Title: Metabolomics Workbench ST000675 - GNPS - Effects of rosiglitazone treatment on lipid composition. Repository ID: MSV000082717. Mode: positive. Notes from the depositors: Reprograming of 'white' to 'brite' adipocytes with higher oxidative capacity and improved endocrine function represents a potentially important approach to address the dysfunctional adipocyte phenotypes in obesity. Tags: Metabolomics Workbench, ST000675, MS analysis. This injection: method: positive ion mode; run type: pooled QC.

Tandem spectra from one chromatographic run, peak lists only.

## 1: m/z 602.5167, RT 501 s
| m/z | rel. int. |
|---|---|
| 88.1144 | 39 |
| 212.1596 | 5 |
| 525.2082 | 4 |
| 602.5189 | 100 |

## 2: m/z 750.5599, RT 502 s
| m/z | rel. int. |
|---|---|
| 88.1137 | 11 |
| 163.0728 | 1 |
| 247.2427 | 1 |
| 369.3499 | 3 |
| 369.3632 | 1 |
| 748.2606 | 1 |
| 750.5618 | 100 |

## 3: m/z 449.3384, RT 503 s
| m/z | rel. int. |
|---|---|
| 59.0646 | 86 |
| 366.1816 | 8 |
| 449.3338 | 100 |

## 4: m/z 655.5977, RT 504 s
| m/z | rel. int. |
|---|---|
| 59.0595 | 3 |
| 59.0630 | 4 |
| 59.0682 | 3 |
| 282.2730 | 3 |
| 283.2841 | 3 |
| 300.2880 | 3 |
| 355.2744 | 6 |
| 355.2878 | 4 |
| 355.3729 | 6 |
| 356.2854 | 15 |
| 381.2978 | 27 |
| 382.2975 | 29 |
| 383.3114 | 2 |
| 384.3110 | 4 |
| 409.3305 | 10 |
| 410.3342 | 2 |
| 410.3463 | 6 |
| 412.3529 | 6 |
| 549.5061 | 5 |
| 550.4954 | 46 |
| 619.6281 | 22 |
| 620.5970 | 12 |
| 637.6300 | 100 |
| 638.2784 | 2 |
| 638.3088 | 5 |

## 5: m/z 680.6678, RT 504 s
| m/z | rel. int. |
|---|---|
| 59.0630 | 12 |
| 263.2312 | 2 |
| 264.2656 | 1 |
| 265.2498 | 1 |
| 369.3445 | 2 |
| 381.2987 | 22 |
| 383.3171 | 18 |
| 409.3371 | 3 |
| 435.3501 | 3 |
| 439.2115 | 2 |
| 463.3818 | 15 |
| 465.4026 | 1 |
| 491.4089 | 9 |
| 493.3935 | 1 |
| 493.4267 | 2 |
| 495.2647 | 6 |
| 519.4393 | 11 |
| 547.4695 | 5 |
| 551.3315 | 5 |
| 575.5145 | 3 |
| 603.5379 | 6 |
| 604.5947 | 6 |
| 607.3877 | 9 |
| 620.5303 | 1 |
| 622.6204 | 1 |
| 663.4540 | 28 |
| 663.5406 | 2 |
| 680.6629 | 100 |

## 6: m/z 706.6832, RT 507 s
| m/z | rel. int. |
|---|---|
| 59.0641 | 9 |
| 175.1551 | 1 |
| 184.0769 | 1 |
| 264.2628 | 2 |
| 335.2142 | 2 |
| 338.2239 | 1 |
| 369.3576 | 1 |
| 370.3415 | 1 |
| 409.3588 | 1 |
| 463.3860 | 2 |
| 517.4276 | 2 |
| 545.4769 | 1 |
| 605.5909 | 1 |
| 630.6054 | 2 |
| 630.6226 | 3 |
| 689.6009 | 1 |
| 706.6829 | 100 |

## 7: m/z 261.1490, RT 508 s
| m/z | rel. int. |
|---|---|
| 98.9755 | 100 |
| 99.9762 | 12 |
| 114.0649 | 6 |
| 141.0043 | 21 |
| 159.0368 | 30 |
| 200.9994 | 34 |
| 201.0354 | 17 |
| 201.0654 | 34 |
| 220.0570 | 27 |

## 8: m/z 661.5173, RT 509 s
| m/z | rel. int. |
|---|---|
| 562.3911 | 3 |
| 661.5105 | 100 |

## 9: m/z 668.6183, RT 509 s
| m/z | rel. int. |
|---|---|
| 123.1162 | 2 |
| 265.2406 | 2 |
| 339.2867 | 16 |
| 339.3070 | 1 |
| 340.2946 | 2 |
| 341.3016 | 1 |
| 368.3295 | 4 |
| 369.3257 | 17 |
| 369.3424 | 7 |
| 383.3181 | 2 |
| 397.3448 | 1 |
| 423.3880 | 3 |
| 479.4149 | 1 |
| 587.5911 | 1 |
| 605.5926 | 4 |
| 605.6097 | 5 |
| 605.6343 | 4 |
| 623.6142 | 11 |
| 623.6340 | 4 |
| 633.5773 | 74 |
| 650.6375 | 5 |
| 651.5696 | 12 |
| 651.5930 | 6 |
| 668.6146 | 100 |

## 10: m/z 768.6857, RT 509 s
| m/z | rel. int. |
|---|---|
| 88.1135 | 23 |
| 184.0807 | 2 |
| 308.2899 | 1 |
| 469.3777 | 1 |
| 579.5358 | 2 |
| 600.4493 | 1 |
| 603.4359 | 1 |
| 627.5364 | 1 |
| 666.4796 | 1 |
| 666.5051 | 1 |
| 680.5132 | 2 |
| 768.6866 | 100 |

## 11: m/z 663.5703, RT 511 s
| m/z | rel. int. |
|---|---|
| 81.0663 | 1 |
| 147.1165 | 2 |
| 149.1349 | 4 |
| 161.1330 | 3 |
| 189.1657 | 2 |
| 203.1866 | 2 |
| 205.1889 | 2 |
| 233.2285 | 1 |
| 245.2275 | 1 |
| 277.2141 | 12 |
| 278.2865 | 9 |
| 279.2827 | 2 |
| 295.2263 | 15 |
| 367.3386 | 2 |
| 369.3535 | 100 |
| 439.2045 | 5 |
| 495.2650 | 27 |
| 551.3190 | 21 |
| 562.3967 | 1 |
| 607.3673 | 6 |
| 607.3935 | 33 |
| 615.6096 | 1 |
| 645.5576 | 11 |
| 645.6066 | 1 |
| 645.6335 | 24 |
| 645.6571 | 3 |
| 663.5663 | 87 |

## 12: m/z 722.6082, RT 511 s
| m/z | rel. int. |
|---|---|
| 102.1317 | 2 |
| 133.1043 | 2 |
| 135.1192 | 2 |
| 147.1153 | 3 |
| 161.1345 | 4 |
| 179.1819 | 2 |
| 189.1769 | 2 |
| 203.1796 | 2 |
| 229.1821 | 2 |
| 233.2240 | 2 |
| 235.2396 | 2 |
| 243.2144 | 2 |
| 247.2455 | 2 |
| 257.2262 | 2 |
| 273.2518 | 2 |
| 283.2041 | 1 |
| 287.2771 | 4 |
| 301.2162 | 6 |
| 319.2307 | 9 |
| 369.3530 | 100 |
| 432.3526 | 3 |
| 451.2217 | 2 |
| 607.5642 | 4 |
| 631.6291 | 8 |
| 687.5743 | 18 |
| 705.4802 | 3 |
| 705.5005 | 2 |
| 722.6021 | 78 |

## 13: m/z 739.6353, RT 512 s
| m/z | rel. int. |
|---|---|
| 59.0624 | 4 |
| 59.0711 | 1 |
| 147.1190 | 1 |
| 149.1328 | 1 |
| 157.1192 | 1 |
| 353.2252 | 1 |
| 369.3503 | 12 |
| 370.3528 | 14 |
| 581.5484 | 1 |
| 704.5618 | 1 |
| 722.5715 | 2 |
| 739.6273 | 100 |

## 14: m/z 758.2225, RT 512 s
| m/z | rel. int. |
|---|---|
| 147.0665 | 2 |
| 207.0317 | 2 |
| 221.0829 | 4 |
| 265.0173 | 1 |
| 267.0010 | 1 |
| 281.0512 | 22 |
| 295.1030 | 1 |
| 324.9876 | 1 |
| 326.9611 | 2 |
| 341.0196 | 8 |
| 355.0703 | 6 |
| 415.0348 | 6 |
| 429.0880 | 10 |
| 475.0008 | 1 |
| 503.1087 | 14 |
| 741.2113 | 1 |
| 755.8246 | 1 |
| 758.2217 | 100 |

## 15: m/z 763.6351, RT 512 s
| m/z | rel. int. |
|---|---|
| 59.0640 | 5 |
| 132.1378 | 2 |
| 184.0721 | 4 |
| 203.1826 | 1 |
| 208.0376 | 1 |
| 221.0849 | 1 |
| 259.2403 | 1 |
| 267.0034 | 2 |
| 283.0443 | 1 |
| 283.0507 | 2 |
| 342.0194 | 1 |
| 343.0219 | 5 |
| 344.0143 | 2 |
| 369.3480 | 4 |
| 370.3651 | 4 |
| 616.1682 | 3 |
| 703.5676 | 9 |
| 763.6333 | 100 |

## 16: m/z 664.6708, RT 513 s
| m/z | rel. int. |
|---|---|
| 59.0637 | 11 |
| 264.2465 | 2 |
| 277.2242 | 2 |
| 278.2868 | 11 |
| 279.2876 | 12 |
| 280.2881 | 3 |
| 295.2376 | 5 |
| 296.2983 | 2 |
| 369.3506 | 14 |
| 370.3444 | 2 |
| 370.3625 | 7 |
| 439.2082 | 3 |
| 496.2560 | 2 |
| 496.2761 | 2 |
| 552.3316 | 5 |
| 606.6204 | 1 |
| 608.4036 | 10 |
| 616.6353 | 2 |
| 628.6309 | 8 |
| 629.5334 | 22 |
| 629.5637 | 12 |
| 646.5523 | 2 |
| 646.6035 | 2 |
| 646.6406 | 60 |
| 647.5494 | 4 |
| 647.6409 | 3 |
| 647.6725 | 2 |
| 664.6625 | 100 |

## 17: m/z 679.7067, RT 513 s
| m/z | rel. int. |
|---|---|
| 74.0978 | 4 |
| 293.2101 | 8 |
| 382.3393 | 9 |
| 606.6176 | 33 |
| 634.6548 | 100 |
| 644.5298 | 34 |
| 644.5618 | 67 |
| 644.5961 | 22 |

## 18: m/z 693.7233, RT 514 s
| m/z | rel. int. |
|---|---|
| 88.1148 | 12 |
| 101.1086 | 1 |
| 250.2550 | 3 |
| 252.2703 | 2 |
| 262.2516 | 28 |
| 263.2505 | 2 |
| 280.2591 | 3 |
| 338.2795 | 4 |
| 369.3566 | 4 |
| 396.3546 | 3 |
| 600.6014 | 3 |
| 606.4421 | 2 |
| 606.6159 | 10 |
| 612.5992 | 4 |
| 612.6255 | 8 |
| 625.6331 | 5 |
| 630.6166 | 100 |
| 631.6127 | 3 |
| 648.6299 | 35 |
| 648.6577 | 5 |
| 658.5689 | 7 |
| 658.5836 | 12 |

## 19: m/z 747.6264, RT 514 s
| m/z | rel. int. |
|---|---|
| 59.0621 | 5 |
| 88.1075 | 2 |
| 184.0637 | 8 |
| 262.2533 | 16 |
| 264.2705 | 7 |
| 287.2686 | 4 |
| 369.3573 | 23 |
| 370.3577 | 23 |
| 429.3801 | 2 |
| 433.3256 | 2 |
| 433.3547 | 22 |
| 630.5781 | 6 |
| 630.6160 | 53 |
| 648.6085 | 4 |
| 648.6452 | 29 |
| 687.5268 | 2 |
| 689.6193 | 2 |
| 747.6302 | 100 |

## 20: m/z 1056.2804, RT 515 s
| m/z | rel. int. |
|---|---|
| 223.0597 | 1 |
| 266.9922 | 1 |
| 281.0502 | 3 |
| 281.0635 | 1 |
| 297.0735 | 1 |
| 341.0154 | 5 |
| 355.0697 | 15 |
| 371.1011 | 21 |
| 415.0440 | 1 |
| 429.0881 | 9 |
| 445.1201 | 11 |
| 503.1082 | 1 |
| 519.1356 | 2 |
| 1056.2739 | 100 |

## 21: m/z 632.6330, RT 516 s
| m/z | rel. int. |
|---|---|
| 262.2462 | 2 |
| 263.2558 | 2 |
| 266.2843 | 20 |
| 268.3074 | 4 |
| 284.2916 | 3 |
| 284.3033 | 1 |
| 366.3655 | 1 |
| 366.3772 | 1 |
| 614.6196 | 25 |
| 614.6525 | 4 |
| 632.6359 | 100 |

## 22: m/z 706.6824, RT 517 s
| m/z | rel. int. |
|---|---|
| 135.1223 | 5 |
| 173.1298 | 6 |
| 257.2352 | 6 |
| 261.2108 | 4 |
| 263.2414 | 10 |
| 333.2718 | 10 |
| 336.2209 | 5 |
| 339.2859 | 10 |
| 359.2897 | 5 |
| 385.3494 | 100 |
| 407.3127 | 24 |
| 409.3300 | 44 |
| 411.3440 | 59 |
| 433.3315 | 49 |
| 435.2541 | 7 |
| 489.4051 | 9 |
| 519.4329 | 8 |
| 547.4727 | 40 |
| 547.4993 | 10 |
| 573.4833 | 26 |
| 601.5211 | 11 |
| 646.5624 | 9 |
| 671.5524 | 25 |
| 671.5770 | 11 |
| 671.6282 | 11 |
| 689.5093 | 7 |
| 689.5651 | 51 |
| 706.6906 | 21 |

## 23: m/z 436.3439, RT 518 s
| m/z | rel. int. |
|---|---|
| 71.0913 | 2 |
| 149.0247 | 52 |
| 227.1394 | 12 |
| 261.1431 | 18 |
| 279.1666 | 9 |
| 309.2234 | 14 |
| 391.2890 | 78 |
| 436.3500 | 100 |

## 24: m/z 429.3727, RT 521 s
| m/z | rel. int. |
|---|---|
| 88.1135 | 28 |
| 89.1173 | 42 |
| 163.1100 | 6 |
| 165.0912 | 100 |

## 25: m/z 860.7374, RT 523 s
| m/z | rel. int. |
|---|---|
| 259.2054 | 4 |
| 261.2223 | 1 |
| 311.2570 | 2 |
| 315.2323 | 2 |
| 543.4434 | 4 |
| 545.4522 | 2 |
| 547.4682 | 6 |
| 549.4895 | 10 |
| 569.4582 | 6 |
| 571.4748 | 5 |
| 573.4891 | 3 |
| 575.5109 | 3 |
| 597.4830 | 10 |
| 599.5016 | 1 |
| 601.5115 | 2 |
| 615.4898 | 2 |
| 702.5577 | 1 |
| 800.4415 | 3 |
| 807.6912 | 7 |
| 825.6917 | 100 |
| 860.7283 | 60 |

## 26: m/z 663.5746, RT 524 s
| m/z | rel. int. |
|---|---|
| 81.0668 | 1 |
| 147.1155 | 2 |
| 262.2549 | 5 |
| 262.2653 | 1 |
| 263.2611 | 8 |
| 265.2705 | 1 |
| 367.3369 | 2 |
| 369.3502 | 32 |
| 495.2447 | 6 |
| 495.2655 | 25 |
| 549.4531 | 3 |
| 551.3314 | 33 |
| 607.3748 | 2 |
| 607.4003 | 28 |
| 645.5486 | 21 |
| 645.6288 | 37 |
| 663.5665 | 100 |

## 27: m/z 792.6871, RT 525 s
| m/z | rel. int. |
|---|---|
| 88.1133 | 38 |
| 89.1161 | 1 |
| 184.0712 | 2 |
| 308.2862 | 3 |
| 493.3909 | 1 |
| 607.5654 | 6 |
| 792.6870 | 100 |

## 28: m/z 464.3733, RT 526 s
| m/z | rel. int. |
|---|---|
| 74.1005 | 100 |
| 88.1159 | 4 |
| 209.0320 | 27 |
| 341.0110 | 17 |
| 342.0087 | 8 |
| 447.1170 | 97 |

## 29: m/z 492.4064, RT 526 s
| m/z | rel. int. |
|---|---|
| 60.0818 | 2 |
| 101.1048 | 1 |
| 102.1304 | 100 |
| 251.0488 | 13 |
| 307.1065 | 27 |
| 363.1795 | 36 |
| 369.0066 | 3 |
| 383.0331 | 8 |
| 397.0946 | 3 |
| 457.1681 | 21 |
| 475.1693 | 9 |
| 475.2870 | 32 |
| 475.3074 | 12 |
| 492.4072 | 36 |

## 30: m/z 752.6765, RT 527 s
| m/z | rel. int. |
|---|---|
| 74.0984 | 15 |
| 88.1135 | 100 |
| 89.1210 | 3 |
| 102.1291 | 3 |
| 369.3469 | 3 |
| 493.4036 | 6 |
| 521.4424 | 6 |
| 521.4600 | 18 |
| 549.4821 | 51 |
| 735.6096 | 2 |
| 750.2413 | 5 |

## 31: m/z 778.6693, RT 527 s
| m/z | rel. int. |
|---|---|
| 88.1132 | 12 |
| 100.1191 | 1 |
| 164.9842 | 2 |
| 193.0144 | 1 |
| 209.0136 | 2 |
| 221.0470 | 10 |
| 237.0430 | 4 |
| 369.3535 | 2 |
| 431.2803 | 1 |
| 461.2938 | 8 |
| 473.3281 | 12 |
| 507.3340 | 1 |
| 519.4222 | 2 |
| 519.4426 | 1 |
| 521.5212 | 1 |
| 547.4646 | 2 |
| 547.4819 | 1 |
| 579.5230 | 1 |
| 672.6246 | 1 |
| 701.5163 | 1 |
| 713.5692 | 3 |
| 713.6031 | 1 |
| 725.6102 | 5 |
| 731.5690 | 2 |
| 743.6213 | 51 |
| 761.6201 | 3 |
| 761.6529 | 6 |
| 778.6649 | 100 |

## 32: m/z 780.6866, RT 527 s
| m/z | rel. int. |
|---|---|
| 88.1116 | 11 |
| 88.1212 | 7 |
| 100.1136 | 10 |
| 102.1298 | 15 |
| 165.0849 | 6 |
| 223.0445 | 22 |
| 238.0412 | 11 |
| 239.0406 | 8 |
| 475.3262 | 27 |
| 577.5015 | 18 |
| 597.4721 | 36 |
| 695.6019 | 13 |
| 721.4820 | 26 |
| 745.6197 | 100 |
| 745.6604 | 47 |
| 763.6202 | 20 |
| 763.6476 | 7 |

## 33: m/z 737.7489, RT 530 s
| m/z | rel. int. |
|---|---|
| 59.0646 | 1 |
| 88.1140 | 26 |
| 179.0018 | 1 |
| 264.2694 | 4 |
| 282.2854 | 1 |
| 432.2893 | 2 |
| 579.5402 | 1 |
| 614.6290 | 1 |
| 620.6584 | 1 |
| 632.6357 | 20 |
| 638.6446 | 2 |
| 650.6384 | 6 |
| 684.5613 | 1 |
| 702.5800 | 2 |
| 702.6147 | 1 |
| 720.5063 | 1 |
| 720.5906 | 2 |
| 737.7485 | 100 |

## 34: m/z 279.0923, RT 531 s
| m/z | rel. int. |
|---|---|
| 98.9765 | 90 |
| 121.0261 | 4 |
| 149.0240 | 75 |
| 158.9959 | 88 |
| 159.0337 | 63 |
| 173.0539 | 16 |
| 201.0449 | 100 |
| 219.0191 | 29 |
| 219.0527 | 22 |
| 219.0933 | 3 |

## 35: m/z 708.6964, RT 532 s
| m/z | rel. int. |
|---|---|
| 59.0640 | 14 |
| 88.1138 | 1 |
| 239.2347 | 1 |
| 245.2261 | 1 |
| 263.2357 | 2 |
| 264.2641 | 1 |
| 265.2551 | 1 |
| 409.3309 | 11 |
| 411.3478 | 23 |
| 435.3480 | 17 |
| 437.3655 | 4 |
| 439.3812 | 1 |
| 463.3735 | 6 |
| 465.3994 | 1 |
| 491.4091 | 6 |
| 493.4249 | 1 |
| 519.4426 | 5 |
| 521.4610 | 3 |
| 547.4730 | 7 |
| 575.5029 | 20 |
| 603.5353 | 6 |
| 632.6316 | 4 |
| 650.6288 | 1 |
| 691.5960 | 1 |
| 706.4174 | 1 |
| 708.6964 | 100 |

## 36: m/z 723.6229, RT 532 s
| m/z | rel. int. |
|---|---|
| 59.0643 | 9 |
| 74.0996 | 18 |
| 88.1122 | 2 |
| 252.2649 | 5 |
| 264.2674 | 21 |
| 333.2347 | 2 |
| 369.3433 | 1 |
| 369.3609 | 3 |
| 370.3502 | 4 |
| 454.2310 | 6 |
| 614.6191 | 2 |
| 632.6359 | 100 |
| 650.6286 | 18 |
| 650.6620 | 7 |
| 663.4488 | 9 |
| 706.4745 | 4 |
| 706.4952 | 27 |
| 706.5312 | 5 |
| 723.6266 | 27 |

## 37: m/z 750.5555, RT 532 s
| m/z | rel. int. |
|---|---|
| 59.0623 | 3 |
| 88.1133 | 12 |
| 101.1117 | 3 |
| 264.2693 | 5 |
| 265.2710 | 3 |
| 282.2686 | 2 |
| 434.3565 | 3 |
| 632.6356 | 19 |
| 633.6149 | 9 |
| 633.6428 | 33 |
| 633.6804 | 5 |
| 651.6337 | 23 |
| 651.6551 | 6 |
| 709.3721 | 17 |
| 750.5577 | 100 |

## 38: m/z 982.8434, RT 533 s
| m/z | rel. int. |
|---|---|
| 88.1133 | 9 |
| 601.5125 | 2 |
| 602.5356 | 2 |
| 603.5303 | 1 |
| 603.5546 | 1 |
| 605.5361 | 2 |
| 665.5043 | 1 |
| 665.5225 | 1 |
| 672.6415 | 4 |
| 947.7593 | 3 |
| 947.8223 | 2 |
| 964.8148 | 2 |
| 982.8336 | 100 |

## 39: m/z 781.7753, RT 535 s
| m/z | rel. int. |
|---|---|
| 86.0939 | 5 |
| 130.1654 | 3 |
| 132.1384 | 100 |
| 184.0677 | 4 |
| 211.0041 | 15 |
| 222.0478 | 9 |
| 223.0511 | 7 |
| 369.3569 | 3 |
| 475.3344 | 6 |
| 476.3396 | 3 |
| 580.5399 | 14 |
| 598.4857 | 7 |
| 721.5035 | 12 |
| 722.4962 | 20 |
| 743.4592 | 12 |
| 746.6202 | 69 |
| 764.6309 | 59 |
| 781.7693 | 10 |

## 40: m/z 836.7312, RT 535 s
| m/z | rel. int. |
|---|---|
| 243.2084 | 7 |
| 261.2216 | 9 |
| 281.0456 | 6 |
| 357.0698 | 7 |
| 429.3675 | 4 |
| 445.2041 | 3 |
| 523.4683 | 43 |
| 536.4383 | 4 |
| 537.4494 | 5 |
| 545.4554 | 29 |
| 549.4968 | 11 |
| 563.4426 | 5 |
| 563.4669 | 5 |
| 573.4797 | 16 |
| 577.5071 | 14 |
| 590.4814 | 5 |
| 591.5107 | 5 |
| 672.6142 | 10 |
| 687.5816 | 4 |
| 716.4735 | 4 |
| 732.5357 | 3 |
| 776.6047 | 6 |
| 783.6541 | 4 |
| 783.6823 | 7 |
| 783.7053 | 3 |
| 801.6960 | 100 |
| 819.6985 | 4 |
| 836.7296 | 62 |

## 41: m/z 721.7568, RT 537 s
| m/z | rel. int. |
|---|---|
| 59.0651 | 8 |
| 88.1143 | 31 |
| 147.1212 | 1 |
| 157.1236 | 1 |
| 284.2957 | 1 |
| 317.2205 | 1 |
| 369.3319 | 1 |
| 369.3518 | 8 |
| 370.3474 | 5 |
| 370.3588 | 4 |
| 397.2743 | 7 |
| 424.3717 | 1 |
| 448.3567 | 1 |
| 451.2086 | 2 |
| 451.2356 | 1 |
| 580.5289 | 3 |
| 580.5509 | 3 |
| 616.6224 | 4 |
| 634.6124 | 1 |
| 634.6528 | 15 |
| 658.6541 | 1 |
| 676.6767 | 3 |
| 686.5796 | 4 |
| 686.6259 | 1 |
| 704.5681 | 3 |
| 721.7543 | 100 |

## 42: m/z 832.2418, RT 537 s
| m/z | rel. int. |
|---|---|
| 147.0645 | 1 |
| 207.0318 | 1 |
| 221.0835 | 5 |
| 266.9986 | 2 |
| 281.0506 | 10 |
| 295.1049 | 1 |
| 326.9633 | 1 |
| 341.0174 | 4 |
| 355.0696 | 31 |
| 369.1238 | 1 |
| 400.9840 | 1 |
| 415.0362 | 4 |
| 429.0898 | 5 |
| 489.0551 | 1 |
| 503.1072 | 5 |
| 577.1255 | 3 |
| 815.2163 | 1 |
| 832.2402 | 100 |

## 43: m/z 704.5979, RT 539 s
| m/z | rel. int. |
|---|---|
| 119.0888 | 2 |
| 135.1144 | 2 |
| 135.1236 | 1 |
| 147.1199 | 4 |
| 149.1367 | 1 |
| 161.1326 | 3 |
| 173.1356 | 1 |
| 175.1467 | 4 |
| 179.1860 | 1 |
| 184.0773 | 3 |
| 189.1634 | 1 |
| 193.2020 | 1 |
| 203.1887 | 2 |
| 205.1995 | 3 |
| 215.1870 | 5 |
| 229.1855 | 2 |
| 233.2291 | 2 |
| 243.2069 | 2 |
| 247.2430 | 2 |
| 301.2172 | 9 |
| 367.3328 | 4 |
| 367.3522 | 2 |
| 369.2686 | 2 |
| 369.3497 | 100 |
| 669.5204 | 1 |
| 669.5443 | 8 |
| 669.5687 | 13 |
| 704.5874 | 47 |

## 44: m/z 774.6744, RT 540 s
| m/z | rel. int. |
|---|---|
| 88.1159 | 15 |
| 149.0600 | 1 |
| 184.0731 | 6 |
| 207.0333 | 2 |
| 221.0819 | 6 |
| 223.0816 | 3 |
| 295.1008 | 1 |
| 460.3834 | 1 |
| 756.5560 | 6 |
| 774.6642 | 100 |

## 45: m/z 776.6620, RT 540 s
| m/z | rel. int. |
|---|---|
| 59.0646 | 59 |
| 74.0960 | 10 |
| 88.1102 | 14 |
| 88.1182 | 34 |
| 184.0734 | 16 |
| 575.4938 | 58 |
| 675.6517 | 16 |
| 716.4168 | 16 |
| 716.4555 | 81 |
| 758.5625 | 100 |

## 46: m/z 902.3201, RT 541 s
| m/z | rel. int. |
|---|---|
| 59.0614 | 13 |
| 88.1141 | 48 |
| 575.5107 | 40 |
| 604.5378 | 10 |
| 605.4734 | 62 |
| 605.4925 | 31 |
| 619.4552 | 42 |
| 629.4740 | 100 |
| 771.6053 | 35 |
| 866.7090 | 99 |
| 867.7448 | 62 |
| 902.3141 | 38 |
| 902.3306 | 19 |

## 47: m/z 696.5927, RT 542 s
| m/z | rel. int. |
|---|---|
| 147.1114 | 3 |
| 149.1318 | 4 |
| 161.1332 | 5 |
| 243.2092 | 2 |
| 257.2283 | 5 |
| 275.1956 | 3 |
| 287.2761 | 3 |
| 293.2130 | 6 |
| 311.2287 | 5 |
| 369.3509 | 100 |
| 370.3601 | 10 |
| 397.3243 | 4 |
| 423.3523 | 7 |
| 425.3614 | 3 |
| 439.3826 | 7 |
| 451.3747 | 3 |
| 507.4445 | 3 |
| 537.4814 | 3 |
| 563.5063 | 3 |
| 579.5271 | 6 |
| 581.5370 | 27 |
| 581.5684 | 4 |
| 678.6624 | 9 |
| 678.6828 | 7 |
| 678.7128 | 2 |
| 679.4080 | 3 |
| 679.5845 | 3 |
| 696.6006 | 89 |

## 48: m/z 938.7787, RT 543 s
| m/z | rel. int. |
|---|---|
| 197.1335 | 1 |
| 311.2369 | 6 |
| 573.4843 | 3 |
| 575.4741 | 1 |
| 575.5035 | 12 |
| 576.5010 | 6 |
| 577.4937 | 2 |
| 577.5214 | 2 |
| 597.4740 | 1 |
| 599.4967 | 2 |
| 600.5106 | 1 |
| 601.5186 | 25 |
| 603.5227 | 2 |
| 616.5030 | 1 |
| 621.4822 | 6 |
| 623.4970 | 10 |
| 625.4956 | 1 |
| 647.5054 | 8 |
| 649.5174 | 2 |
| 885.7324 | 2 |
| 903.7368 | 100 |
| 920.7595 | 2 |
| 921.7432 | 1 |
| 938.7698 | 85 |

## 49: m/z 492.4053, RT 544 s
| m/z | rel. int. |
|---|---|
| 60.0815 | 3 |
| 73.0507 | 2 |
| 88.1149 | 2 |
| 102.1289 | 100 |
| 175.1060 | 3 |
| 251.0513 | 1 |
| 363.1541 | 7 |
| 363.1700 | 24 |
| 369.0068 | 2 |
| 399.0816 | 3 |
| 411.0715 | 3 |
| 411.0951 | 5 |
| 419.2414 | 8 |
| 427.1285 | 5 |
| 475.1789 | 3 |
| 475.1925 | 7 |
| 475.2958 | 36 |
| 492.4023 | 56 |

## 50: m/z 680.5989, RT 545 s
| m/z | rel. int. |
|---|---|
| 57.0745 | 1 |
| 135.1167 | 2 |
| 149.1376 | 3 |
| 161.1349 | 3 |
| 163.1487 | 1 |
| 175.1462 | 5 |
| 189.1632 | 2 |
| 241.2062 | 1 |
| 243.2114 | 3 |
| 247.2474 | 2 |
| 273.2527 | 2 |
| 277.2118 | 3 |
| 287.2677 | 3 |
| 313.2848 | 2 |
| 367.3351 | 16 |
| 369.3510 | 100 |
| 371.3639 | 1 |
| 383.1293 | 1 |
| 383.3222 | 4 |
| 439.2003 | 4 |
| 495.2672 | 11 |
| 551.3270 | 11 |
| 607.3826 | 16 |
| 645.5616 | 48 |
| 662.6678 | 2 |
| 663.4528 | 38 |

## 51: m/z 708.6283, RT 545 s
| m/z | rel. int. |
|---|---|
| 88.1147 | 4 |
| 162.1300 | 1 |
| 206.1984 | 2 |
| 244.2152 | 3 |
| 245.2320 | 2 |
| 305.2398 | 4 |
| 339.2939 | 4 |
| 340.1909 | 2 |
| 367.3329 | 7 |
| 368.3401 | 3 |
| 369.3464 | 39 |
| 370.3579 | 17 |
| 371.3571 | 13 |
| 409.3592 | 4 |
| 549.4799 | 3 |
| 593.5149 | 1 |
| 607.3901 | 4 |
| 645.5593 | 4 |
| 663.4467 | 12 |
| 667.2345 | 3 |
| 667.2655 | 4 |
| 673.5936 | 45 |
| 673.6445 | 3 |
| 690.6154 | 6 |
| 708.6235 | 100 |
